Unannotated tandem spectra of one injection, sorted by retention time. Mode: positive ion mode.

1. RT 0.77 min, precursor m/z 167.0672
83.084, 149
97.992, 149
105.968, 136
120.081, 195
125.037, 260
135.043, 221
140.112, 123
151.040, 143
167.069, 999

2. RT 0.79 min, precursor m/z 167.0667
74.982, 220
84.955, 79
102.976, 283
121.103, 220
125.064, 126
125.095, 79
130.962, 189
138.990, 157
160.974, 173
167.069, 999

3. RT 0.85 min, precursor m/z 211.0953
85.071, 314
95.047, 250
105.037, 234
107.084, 226
113.061, 226
123.127, 234
135.117, 258
136.964, 72
137.825, 89
142.971, 185
149.060, 758
152.065, 153
187.074, 298
192.069, 258
194.886, 185
195.125, 129
196.142, 218
211.093, 999

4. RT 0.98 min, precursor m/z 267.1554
97.067, 250
115.082, 116
161.021, 139
163.110, 105
166.053, 267
189.097, 116
201.101, 122
203.018, 145
214.961, 122
226.020, 174
231.175, 99
249.051, 75
249.117, 163
249.149, 261
251.177, 186
257.101, 186
265.182, 174
267.157, 999

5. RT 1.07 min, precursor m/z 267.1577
144.935, 246
163.078, 222
187.066, 254
189.067, 285
197.030, 206
202.950, 159
204.101, 198
207.062, 238
209.075, 174
247.988, 159
248.135, 119
249.142, 230
250.219, 222
251.209, 103
256.122, 206
267.155, 999

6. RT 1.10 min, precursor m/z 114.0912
97.067, 118
114.092, 999

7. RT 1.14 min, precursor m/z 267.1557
115.078, 150
133.065, 135
139.034, 233
151.116, 180
166.090, 233
167.069, 143
172.123, 218
204.143, 150
207.113, 150
207.133, 173
209.081, 180
233.150, 210
239.213, 120
267.156, 999

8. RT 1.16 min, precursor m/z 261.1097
115.007, 279
145.089, 126
167.038, 207
183.035, 261
185.091, 225
219.969, 234
227.088, 171
227.168, 216
243.160, 171
261.110, 999

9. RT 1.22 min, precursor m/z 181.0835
108.059, 182
121.107, 250
147.113, 265
153.132, 212
157.978, 121
159.965, 166
177.975, 151
181.084, 999

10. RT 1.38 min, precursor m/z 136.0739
136.003, 84
136.074, 999
136.110, 100

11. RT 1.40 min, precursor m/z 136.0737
131.973, 170
136.074, 999

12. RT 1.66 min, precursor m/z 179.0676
99.083, 694
111.969, 721
113.155, 638
115.962, 860
131.976, 611
139.966, 721
142.101, 860
161.107, 583
162.049, 777
175.088, 999
179.068, 666

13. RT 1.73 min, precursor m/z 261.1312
97.911, 35
155.063, 83
172.131, 87
192.152, 113
197.047, 161
215.067, 126
218.065, 83
221.075, 122
227.132, 126
227.159, 175
231.987, 87
233.071, 87
234.018, 83
243.035, 113
243.070, 109
245.079, 79
258.947, 39
261.130, 999

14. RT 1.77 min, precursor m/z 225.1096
98.974, 170
109.103, 177
111.067, 184
127.058, 205
141.094, 184
147.116, 241
149.098, 248
159.969, 213
174.986, 220
179.143, 135
180.064, 163
207.056, 149
207.102, 142
207.144, 227
209.121, 184
209.152, 220
222.032, 227
225.112, 999

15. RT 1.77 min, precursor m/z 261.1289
113.059, 136
142.943, 123
143.055, 95
151.074, 95
157.016, 90
161.072, 144
167.097, 86
199.065, 90
207.143, 95
208.109, 90
217.078, 107
225.150, 107
227.120, 99
227.165, 99
243.051, 132
245.051, 95
245.142, 148
261.130, 999

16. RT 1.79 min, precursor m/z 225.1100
95.051, 141
139.112, 112
147.077, 141
148.115, 150
149.093, 126
159.972, 126
165.057, 131
167.105, 97
169.085, 116
179.101, 116
181.118, 116
185.058, 112
191.063, 150
205.043, 145
208.115, 126
209.101, 116
209.158, 107
225.109, 999

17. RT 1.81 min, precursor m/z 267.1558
117.075, 124
162.095, 170
191.124, 150
214.019, 131
221.075, 118
227.087, 183
233.144, 65
240.098, 229
250.071, 163
265.331, 91
267.157, 999

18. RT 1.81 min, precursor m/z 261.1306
103.053, 95
125.095, 111
127.089, 118
167.151, 91
185.115, 91
196.103, 88
197.114, 95
207.127, 108
207.153, 101
225.102, 95
227.075, 122
227.096, 101
242.167, 98
243.048, 95
251.083, 101
252.024, 91
258.038, 108
261.131, 999

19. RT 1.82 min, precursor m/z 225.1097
109.101, 250
111.080, 210
119.083, 108
123.079, 199
139.079, 125
155.108, 187
167.105, 74
167.149, 170
179.066, 125
180.099, 131
189.054, 142
192.854, 97
193.048, 153
197.081, 119
209.133, 199
209.219, 125
217.034, 142
225.109, 999

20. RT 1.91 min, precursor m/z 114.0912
96.084, 216
114.091, 999

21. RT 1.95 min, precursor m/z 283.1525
101.063, 248
135.078, 190
135.126, 314
161.132, 182
183.102, 190
193.045, 168
197.050, 146
217.089, 299
223.097, 211
224.102, 139
236.130, 131
238.059, 168
241.145, 168
265.123, 175
266.107, 153
267.151, 190
281.137, 117
283.150, 999

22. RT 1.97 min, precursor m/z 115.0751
97.077, 588
115.075, 999

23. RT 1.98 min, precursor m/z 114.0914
96.073, 111
114.093, 999

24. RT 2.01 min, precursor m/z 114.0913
87.038, 69
114.091, 999

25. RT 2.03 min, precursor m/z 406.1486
104.074, 226
105.073, 120
123.052, 163
126.027, 139
152.045, 178
153.056, 154
156.084, 130
191.058, 168
193.053, 163
205.049, 130
205.106, 178
207.097, 125
221.042, 154
273.062, 149
291.094, 125
303.089, 999
304.094, 192
406.149, 298

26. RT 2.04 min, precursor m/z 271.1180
99.043, 80
158.088, 89
184.085, 83
186.086, 216
192.020, 86
196.126, 86
211.070, 102
217.116, 77
228.112, 80
229.100, 99
237.105, 80
245.058, 102
249.061, 80
252.084, 108
252.211, 89
253.157, 105
255.024, 89
271.120, 999

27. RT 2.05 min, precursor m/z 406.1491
87.040, 107
104.072, 250
123.038, 104
151.039, 124
165.052, 100
171.069, 120
177.078, 107
193.037, 107
205.080, 97
209.080, 107
224.135, 97
233.082, 107
260.086, 104
285.073, 120
302.837, 104
303.085, 999
304.085, 150
406.148, 157

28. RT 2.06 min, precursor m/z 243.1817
83.039, 227
102.080, 269
102.093, 999
109.053, 336
122.086, 227
133.099, 269
143.112, 235
153.093, 327
163.118, 260
183.102, 210
184.162, 269
192.042, 269
200.100, 294
207.144, 344
225.111, 218
240.079, 210
240.731, 260
243.181, 546

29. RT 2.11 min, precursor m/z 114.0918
83.050, 75
114.092, 999

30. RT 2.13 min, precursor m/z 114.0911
97.067, 120
114.091, 999

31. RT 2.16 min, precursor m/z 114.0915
113.681, 116
114.091, 999

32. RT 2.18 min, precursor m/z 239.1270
86.097, 269
98.978, 154
109.064, 192
115.076, 223
159.997, 184
163.075, 200
167.144, 300
175.112, 177
181.092, 100
187.074, 215
193.084, 169
203.140, 215
223.025, 200
223.090, 246
223.135, 207
234.055, 184
235.055, 146
239.127, 999

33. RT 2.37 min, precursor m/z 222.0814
79.054, 999
87.046, 950
110.071, 650
115.059, 724
134.995, 575
137.057, 799
139.112, 825
147.084, 650
147.118, 750
164.048, 624
165.090, 849
174.076, 974
174.110, 674
177.010, 674
177.087, 650
184.141, 750
207.105, 650
209.113, 624

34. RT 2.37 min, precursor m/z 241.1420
121.105, 108
123.043, 108
129.048, 119
131.094, 108
147.113, 105
166.090, 195
176.081, 105
192.984, 141
195.034, 144
196.132, 119
197.043, 123
202.106, 137
207.140, 213
220.034, 162
223.134, 328
225.115, 108
237.179, 119
241.140, 999

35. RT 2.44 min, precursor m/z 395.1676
89.028, 96
114.089, 93
136.079, 108
140.069, 135
147.087, 100
186.026, 135
188.094, 116
209.078, 999
210.085, 208
211.084, 170
211.823, 104
231.129, 100
241.089, 116
245.085, 96
247.072, 104
283.134, 123
369.164, 104
393.213, 100

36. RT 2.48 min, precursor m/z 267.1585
123.045, 224
125.061, 218
131.085, 199
175.109, 179
189.092, 192
191.074, 218
191.104, 186
196.106, 230
214.142, 224
219.066, 173
221.098, 199
231.066, 224
249.058, 218
249.116, 468
250.121, 397
250.150, 192
251.057, 230
267.155, 999

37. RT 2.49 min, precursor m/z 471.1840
127.047, 218
178.092, 237
193.086, 205
210.113, 230
234.084, 333
243.075, 199
249.168, 205
268.167, 237
269.091, 243
277.104, 230
282.146, 224
287.159, 243
289.086, 205
299.154, 211
309.128, 346
439.057, 218
469.221, 320
471.183, 999

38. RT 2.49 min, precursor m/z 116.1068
98.031, 180
98.061, 206
116.108, 999

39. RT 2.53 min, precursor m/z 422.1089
106.030, 298
117.090, 264
125.001, 381
125.039, 187
155.043, 215
166.043, 194
197.117, 208
218.960, 194
221.077, 201
235.103, 250
251.090, 194
252.044, 264
268.081, 999
287.200, 229
353.145, 250
381.126, 201
404.090, 208
422.111, 812

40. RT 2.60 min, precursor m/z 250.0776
107.050, 999
117.093, 396
133.053, 428
151.116, 380
170.991, 460
173.097, 349
181.084, 317
184.057, 507
185.034, 365
188.127, 396
193.085, 587
201.003, 793
217.072, 349
218.153, 365
219.101, 412
237.034, 349
239.056, 365
250.076, 507

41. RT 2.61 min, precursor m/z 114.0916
97.101, 117
114.092, 999

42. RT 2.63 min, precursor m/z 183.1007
95.049, 323
107.091, 225
119.088, 225
121.122, 264
122.104, 274
123.042, 999
137.064, 392
140.054, 284
154.058, 264
155.038, 304
155.071, 411
159.034, 431
159.962, 294
162.057, 313
165.100, 392
172.071, 255
173.090, 304
183.099, 793

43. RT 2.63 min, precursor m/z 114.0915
97.071, 133
114.091, 999

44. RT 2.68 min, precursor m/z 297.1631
123.065, 659
125.057, 639
136.086, 619
153.130, 639
158.999, 719
163.088, 659
183.094, 639
195.101, 779
200.103, 619
201.167, 819
209.067, 719
221.119, 579
232.139, 799
237.114, 599
260.086, 659
262.191, 599
279.129, 639
281.139, 999

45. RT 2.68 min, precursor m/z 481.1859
131.053, 354
138.061, 451
156.109, 362
175.086, 318
176.980, 300
181.048, 822
244.089, 327
251.086, 398
251.162, 345
264.077, 327
265.087, 318
281.110, 318
307.124, 513
309.138, 380
315.124, 999
393.684, 310
395.127, 362
451.188, 310

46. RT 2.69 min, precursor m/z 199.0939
79.009, 54
89.000, 45
123.076, 37
135.089, 37
137.062, 32
143.071, 34
153.059, 60
153.090, 52
155.071, 58
165.083, 45
166.054, 82
167.110, 95
171.070, 49
174.099, 47
181.074, 73
181.122, 64
183.102, 47
199.095, 999

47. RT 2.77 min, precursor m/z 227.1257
99.043, 455
99.078, 252
109.068, 292
123.079, 512
127.078, 268
133.089, 260
139.069, 235
141.089, 471
151.112, 812
155.106, 244
167.107, 260
167.148, 235
169.091, 244
191.090, 333
191.142, 585
209.153, 666
210.155, 422
227.127, 999

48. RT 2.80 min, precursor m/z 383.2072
104.076, 237
137.057, 311
149.103, 401
157.091, 279
184.105, 336
186.083, 254
197.075, 295
199.098, 295
213.033, 262
225.105, 262
254.151, 369
261.131, 295
265.059, 262
282.136, 254
323.106, 262
325.125, 254
381.189, 500
383.203, 999

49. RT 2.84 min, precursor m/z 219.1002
75.066, 208
109.082, 172
109.101, 216
113.060, 999
159.084, 158
173.110, 201
174.071, 172
177.057, 187
178.076, 323
183.102, 402
189.086, 323
189.917, 93
201.130, 172
202.032, 187
202.088, 151
202.162, 216
209.029, 172
219.097, 503

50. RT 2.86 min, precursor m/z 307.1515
93.071, 138
97.063, 119
109.024, 161
134.036, 127
157.088, 127
169.127, 127
183.139, 108
185.101, 138
201.003, 108
241.065, 123
259.056, 119
261.112, 108
262.152, 123
272.184, 108
291.147, 108
305.097, 161
305.205, 127
307.152, 999

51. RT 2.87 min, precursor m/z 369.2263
109.061, 94
148.052, 103
153.090, 94
161.004, 106
187.098, 149
207.153, 131
218.129, 440
219.128, 128
236.138, 999
237.068, 131
237.111, 173
237.143, 222
283.094, 94
333.229, 137
351.212, 103
367.172, 152
367.207, 234
369.225, 307

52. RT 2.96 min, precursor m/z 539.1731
115.086, 277
165.049, 248
172.107, 241
174.128, 262
179.074, 284
181.049, 831
189.092, 241
193.047, 241
267.156, 999
268.162, 510
295.152, 481
327.118, 270
327.154, 248
337.214, 255
345.171, 248
390.088, 335
434.105, 270
537.173, 284

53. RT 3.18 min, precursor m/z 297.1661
107.047, 272
121.100, 175
135.079, 193
141.094, 138
149.103, 170
167.115, 134
177.057, 138
185.079, 147
187.109, 134
192.031, 134
233.150, 143
245.141, 138
262.087, 138
265.065, 134
269.908, 180
279.122, 166
295.190, 152
297.168, 999

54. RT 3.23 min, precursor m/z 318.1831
101.063, 199
107.049, 999
108.053, 415
133.065, 210
134.067, 263
135.068, 210
143.052, 216
176.120, 514
177.066, 210
178.108, 234
179.106, 228
220.109, 216
223.098, 298
235.137, 222
237.068, 263
264.177, 205
269.182, 257
318.180, 321

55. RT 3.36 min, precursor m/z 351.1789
101.061, 192
119.094, 163
143.104, 158
159.109, 168
178.025, 182
207.130, 168
227.130, 158
235.087, 178
253.084, 158
270.196, 154
272.101, 154
307.069, 163
310.243, 163
318.121, 168
323.070, 163
333.199, 192
349.166, 250
351.181, 999

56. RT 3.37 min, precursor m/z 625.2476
99.042, 280
151.038, 280
159.129, 303
181.050, 999
191.140, 265
199.071, 303
209.114, 310
236.103, 295
265.147, 303
273.117, 265
320.135, 280
327.147, 394
337.163, 265
351.067, 318
365.192, 318
393.130, 424
422.193, 280
623.295, 303

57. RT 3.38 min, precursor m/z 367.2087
121.067, 38
165.060, 37
167.072, 39
183.100, 42
251.125, 340
252.130, 54
289.143, 39
291.164, 45
293.137, 46
309.170, 139
332.193, 44
347.112, 37
349.200, 82
350.199, 42
350.247, 37
351.173, 42
365.191, 78
367.210, 999

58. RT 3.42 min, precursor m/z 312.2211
92.049, 110
95.084, 51
108.045, 345
149.057, 51
155.070, 174
156.012, 999
156.077, 751
157.016, 94
157.081, 110
158.007, 121
158.075, 56
173.060, 117
211.076, 122
218.022, 223
230.084, 89
242.092, 49
245.103, 394
277.178, 62

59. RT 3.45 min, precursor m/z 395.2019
99.049, 278
143.100, 252
146.040, 261
161.110, 252
167.074, 417
195.039, 330
218.135, 313
227.144, 304
236.146, 304
285.148, 261
305.129, 261
316.118, 261
335.181, 304
351.207, 408
375.258, 356
393.195, 634
393.224, 261
395.201, 999

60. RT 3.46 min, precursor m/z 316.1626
95.088, 287
107.049, 333
109.068, 305
147.084, 342
149.063, 500
175.152, 287
189.117, 287
190.115, 278
211.079, 731
225.089, 351
232.090, 296
234.103, 305
246.065, 278
262.120, 296
279.138, 999
279.202, 287
280.123, 379
298.146, 278

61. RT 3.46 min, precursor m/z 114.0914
113.729, 209
114.091, 999

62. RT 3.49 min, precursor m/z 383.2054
95.086, 293
104.107, 339
123.080, 348
126.090, 302
165.064, 312
225.093, 321
232.980, 302
237.031, 339
268.131, 293
311.130, 312
346.238, 302
348.233, 330
363.659, 321
365.191, 348
366.208, 449
381.192, 522
381.230, 641
383.206, 999

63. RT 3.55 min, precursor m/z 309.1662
107.085, 385
119.081, 216
140.999, 216
143.057, 209
143.126, 243
147.115, 257
163.071, 257
173.115, 243
181.070, 277
191.146, 203
223.104, 203
229.045, 223
245.051, 203
247.087, 344
275.196, 230
280.176, 209
293.212, 304
309.168, 999

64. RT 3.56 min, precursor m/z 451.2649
105.033, 166
109.102, 250
155.108, 191
184.074, 183
191.104, 150
211.067, 196
213.105, 191
229.077, 175
231.120, 171
248.094, 179
265.096, 200
333.163, 175
348.683, 162
433.253, 204
437.152, 154
449.238, 187
449.382, 158
451.264, 999

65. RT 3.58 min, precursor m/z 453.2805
187.093, 99
193.081, 85
225.081, 83
249.108, 93
253.160, 91
263.123, 88
265.142, 88
268.177, 96
281.107, 88
283.089, 96
322.176, 96
407.202, 99
430.664, 93
431.069, 96
434.264, 128
451.233, 245
451.270, 506
453.281, 999

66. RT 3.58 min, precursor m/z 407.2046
135.085, 148
152.025, 152
176.080, 152
191.148, 195
199.141, 148
202.179, 161
203.066, 157
230.180, 144
233.150, 275
234.156, 148
276.160, 148
292.162, 169
312.175, 199
392.235, 148
405.186, 148
405.190, 199
405.233, 199
407.206, 999

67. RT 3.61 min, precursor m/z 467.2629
86.034, 163
107.037, 178
109.101, 184
118.062, 184
144.114, 178
171.043, 204
181.990, 199
204.083, 178
205.083, 173
206.085, 209
207.137, 235
228.133, 163
233.086, 184
234.081, 301
251.118, 173
308.169, 235
465.245, 540
467.261, 999

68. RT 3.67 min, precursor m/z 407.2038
95.049, 77
107.047, 81
140.048, 81
161.133, 142
174.864, 77
207.096, 81
227.132, 81
231.123, 81
233.074, 77
249.107, 199
251.125, 188
252.131, 124
291.169, 99
303.163, 104
371.204, 108
387.696, 81
405.183, 170
407.203, 999

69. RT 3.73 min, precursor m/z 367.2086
111.046, 225
119.086, 205
144.107, 199
149.098, 212
155.103, 212
165.080, 245
181.055, 205
195.100, 847
211.105, 218
233.157, 205
261.147, 212
267.194, 218
329.225, 212
331.189, 225
333.215, 205
365.146, 357
365.196, 642
367.208, 999

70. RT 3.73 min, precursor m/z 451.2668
97.068, 89
167.072, 89
173.099, 94
183.094, 92
221.119, 89
223.096, 100
251.130, 100
279.156, 102
289.171, 97
299.179, 102
351.176, 94
393.218, 155
413.203, 100
413.238, 92
433.227, 134
433.262, 92
449.251, 289
451.265, 999

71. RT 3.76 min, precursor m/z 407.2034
95.086, 138
99.041, 157
107.086, 148
123.080, 182
149.096, 167
163.080, 221
171.106, 172
189.127, 148
219.139, 162
235.099, 157
237.086, 202
276.200, 143
279.117, 148
361.101, 153
387.257, 153
389.189, 221
405.186, 212
407.203, 999

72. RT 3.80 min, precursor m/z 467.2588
101.060, 288
137.059, 376
199.138, 272
237.106, 288
245.132, 328
261.131, 320
285.118, 280
326.156, 264
387.222, 304
431.233, 384
435.237, 272
447.275, 288
448.235, 368
449.243, 408
451.221, 280
465.144, 264
465.245, 743
467.254, 999

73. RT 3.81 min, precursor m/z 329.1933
97.054, 339
107.088, 283
130.084, 311
149.062, 283
153.095, 320
157.071, 386
169.088, 292
209.118, 518
213.094, 311
226.110, 547
254.183, 556
260.214, 301
271.093, 311
282.182, 594
293.184, 292
295.191, 999
296.196, 349
310.193, 330

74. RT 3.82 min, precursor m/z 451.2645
131.081, 133
153.145, 130
175.086, 122
179.055, 141
184.081, 141
200.125, 133
207.139, 130
243.153, 130
251.096, 133
251.134, 202
253.142, 168
262.123, 153
404.136, 133
419.236, 126
433.250, 137
449.252, 579
449.295, 141
451.269, 999

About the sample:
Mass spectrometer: maXis
Run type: blank
Method: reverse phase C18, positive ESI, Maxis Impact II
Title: Lululemon clothes study
MassIVE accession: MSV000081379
